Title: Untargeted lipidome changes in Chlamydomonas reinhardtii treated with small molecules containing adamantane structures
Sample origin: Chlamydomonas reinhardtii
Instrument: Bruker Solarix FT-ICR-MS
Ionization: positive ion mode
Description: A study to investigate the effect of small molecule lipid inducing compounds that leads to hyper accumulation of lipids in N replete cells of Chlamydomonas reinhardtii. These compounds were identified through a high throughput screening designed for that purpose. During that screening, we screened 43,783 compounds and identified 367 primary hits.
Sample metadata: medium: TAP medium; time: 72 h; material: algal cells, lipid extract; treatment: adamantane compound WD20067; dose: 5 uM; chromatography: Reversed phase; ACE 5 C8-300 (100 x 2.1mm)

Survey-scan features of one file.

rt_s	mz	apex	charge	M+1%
1480	1743.576	7.8e6	1	59
1480	290.834	6.8e6	3	29
1480	252.193	6.8e6	-	-
1480	1461.043	5.5e6	1	58
1480	774.412	3.4e6	1	55
1480	1525.067	3.1e6	1	87
1480	799.506	3.0e6	1	54
1480	290.884	2.7e6	-	-
1480	870.958	2.3e6	-	-
1480	174.507	2.3e6	-	-
1480	290.880	7.4e6	-	-
1480	871.786	6.2e6	-	-
1480	871.133	6.1e6	1	53
1480	1940.664	4.7e6	-	-
1480	871.876	3.7e6	-	-
1480	956.609	2.9e6	-	-
1480	690.475	2.6e6	-	-
1480	174.510	2.4e6	-	-
1481	1741.143	1.1e7	-	-
1481	873.435	1.1e7	1	26
1481	252.185	1.0e7	-	-
1481	798.544	5.5e6	1	53
1481	759.571	4.1e6	-	-
1481	800.581	3.7e6	1	58
1481	436.331	3.6e6	-	-
1481	887.520	3.5e6	-	-
1481	387.272	3.4e6	2	49
1481	1447.011	3.3e6	1	72
1482	290.556	7.9e6	3	33
1482	1745.925	5.6e6	1	31
1482	798.503	5.3e6	-	-
1482	1575.025	4.9e6	1	101
1482	690.442	4.1e6	1	35
1482	352.258	4.1e6	2	44
1482	741.512	3.5e6	-	-
1482	636.543	3.5e6	-	-
1482	352.748	2.9e6	-	-
1482	1531.099	2.6e6	1	110
1482	1473.021	2.5e6	1	72
1482	1627.547	2.4e6	1	86
1482	1533.929	9.0e6	1	113
1482	756.628	4.3e6	-	-
1482	774.472	4.1e6	1	51
1482	872.153	4.1e6	-	-
1482	1490.009	2.7e6	-	-
1482	352.269	2.7e6	-	-
1482	875.566	2.2e6	-	-
1483	378.285	8.7e6	2	49
1483	1560.977	5.6e6	1	100
1483	871.962	4.6e6	-	-
1484	731.549	6.4e6	-	-
1484	1742.342	6.2e6	-	-
1484	778.542	3.0e6	-	-
1484	436.219	2.7e6	-	-
1484	779.545	2.4e6	-	-
1484	775.573	5.4e6	-	-
1484	800.608	3.9e6	1	48
1484	174.326	2.9e6	-	-
1484	872.805	2.8e6	-	-
1484	887.461	2.6e6	-	-
1485	690.491	1.1e7	1	42
1485	217.885	9.2e6	-	-
1485	798.569	7.4e6	1	54
1485	904.592	2.1e6	-	-
1486	716.453	3.2e6	1	42
1486	218.140	1.1e7	-	-
1486	218.135	1.1e7	-	-
1486	1928.205	4.2e6	-	-
1486	174.310	2.6e6	-	-
1487	757.402	4.4e6	-	-
1487	870.941	3.3e6	-	-
1488	174.321	9.0e6	-	-
1488	174.317	5.7e6	-	-
1488	705.510	3.5e6	-	-
1488	174.313	3.1e6	-	-
1488	690.467	2.5e6	-	-
1488	218.154	2.5e6	-	-
1488	436.795	2.4e6	-	-
1488	290.885	2.4e6	-	-
1488	872.206	9.5e6	-	-
1488	872.055	9.3e6	1	19
1488	716.506	5.7e6	1	55
1489	872.639	6.9e6	1	39
1489	871.820	5.0e6	1	55
1489	290.870	5.0e6	-	-
1489	1745.469	4.3e6	1	28
1489	174.331	2.3e6	-	-
1490	872.663	6.7e6	-	-
1490	873.709	2.0e6	-	-
1490	1932.362	5.3e6	-	-
1490	217.914	4.9e6	-	-
1490	174.516	4.2e6	-	-
1490	874.347	3.5e6	-	-
1490	580.646	2.8e6	3	100
1490	1586.992	2.1e6	1	103
1491	217.909	1.0e7	-	-
1491	1743.576	9.4e6	-	-
1491	1745.729	9.4e6	3	223
1491	1743.340	9.2e6	1	52
1491	436.325	8.1e6	-	-
1491	870.829	5.2e6	-	-
1491	435.498	4.9e6	2	47
1491	580.610	3.1e6	3	82
1491	580.770	2.6e6	3	89
1491	1746.738	2.5e6	3	238
1491	435.517	2.2e6	3	129
1491	174.331	2.2e6	-	-
1491	1491.983	2.1e6	-	-
1492	872.274	6.5e6	-	-
1492	174.316	5.5e6	-	-
1492	871.086	5.1e6	-	-
1492	174.325	5.0e6	-	-
1492	580.677	4.9e6	3	116
1492	174.328	4.1e6	-	-
1492	580.703	3.7e6	3	86
1492	1740.797	3.3e6	-	-
1492	870.505	2.5e6	-	-
1492	436.316	6.5e6	-	-
1492	871.142	5.2e6	1	66
1492	1512.973	2.6e6	1	47
1492	218.385	2.4e6	-	-
1492	1437.034	2.4e6	-	-
1493	871.837	4.1e6	-	-
1493	580.839	2.6e6	3	151
1493	646.593	2.6e6	-	-
1493	929.506	2.1e6	1	63
1494	871.777	7.1e6	-	-
1494	290.842	9.3e6	-	-
1494	435.714	3.3e6	-	-
1494	1745.269	2.9e6	-	-
1494	929.568	2.6e6	1	50
1495	1092.697	4.2e6	1	76
1495	875.479	3.3e6	-	-
1495	1944.910	3.0e6	-	-
1495	1924.035	2.9e6	-	-
1495	1092.571	2.8e6	1	61
1496	704.509	6.9e6	-	-
1496	291.190	2.4e6	-	-
1496	871.874	3.7e6	-	-
1496	1944.933	3.0e6	-	-
1497	1742.178	1.0e7	-	-
1497	290.504	5.4e6	-	-
1497	437.250	4.2e6	-	-
1497	437.268	2.8e6	-	-
1497	1489.796	2.0e6	1	79
1498	174.318	1.1e7	-	-
1498	1490.009	8.6e6	1	90
1498	218.148	4.4e6	-	-
1498	872.132	4.0e6	-	-
1498	174.314	3.5e6	-	-
1498	956.597	2.6e6	1	80
1498	1764.015	2.6e6	1	118
1498	1512.999	2.6e6	1	48
1498	1065.564	2.4e6	-	-
1498	1932.352	5.3e6	-	-
1498	1436.057	3.8e6	1	115
1498	956.535	3.1e6	-	-
1498	1569.970	2.9e6	-	-
1498	174.513	2.8e6	-	-
1499	1466.018	8.6e6	1	92
1499	217.886	7.4e6	2	25
1499	1487.995	4.1e6	1	107
1499	1745.902	4.1e6	-	-
1499	748.464	2.7e6	1	45
1500	1613.003	4.7e6	1	105
1500	636.499	4.0e6	1	46
1500	291.176	2.3e6	-	-
1500	938.616	9.3e6	1	64
1500	1652.079	2.1e6	1	116
1501	938.553	9.8e6	1	58
1501	1940.717	4.7e6	-	-
1501	964.630	3.6e6	-	-
1501	290.864	3.5e6	-	-
1501	469.291	2.9e6	2	53
1501	1206.873	2.7e6	-	-
1501	894.433	2.2e6	-	-
1502	1231.023	6.9e6	1	87
1502	938.478	4.5e6	1	52
1502	718.544	4.3e6	1	51
1502	1235.980	3.5e6	1	80
1502	744.559	3.1e6	1	59
1502	748.523	5.2e6	1	63
1502	636.465	3.7e6	1	40
1502	290.553	3.5e6	-	-
1502	872.696	2.8e6	-	-
1503	964.660	5.2e6	1	59
1503	706.488	3.7e6	1	50
1503	704.600	2.0e6	1	54
1504	938.648	9.5e6	1	56
1504	964.560	3.0e6	-	-
1504	964.614	2.3e6	-	-
1504	956.632	2.4e6	-	-
1504	922.719	2.3e6	-	-
1504	663.437	2.3e6	1	46
1504	936.633	2.2e6	1	55
1505	798.582	3.5e6	-	-
1505	1094.579	2.9e6	1	73
1505	705.500	2.0e6	-	-
1506	798.617	7.2e6	-	-
1506	577.483	4.9e6	1	43
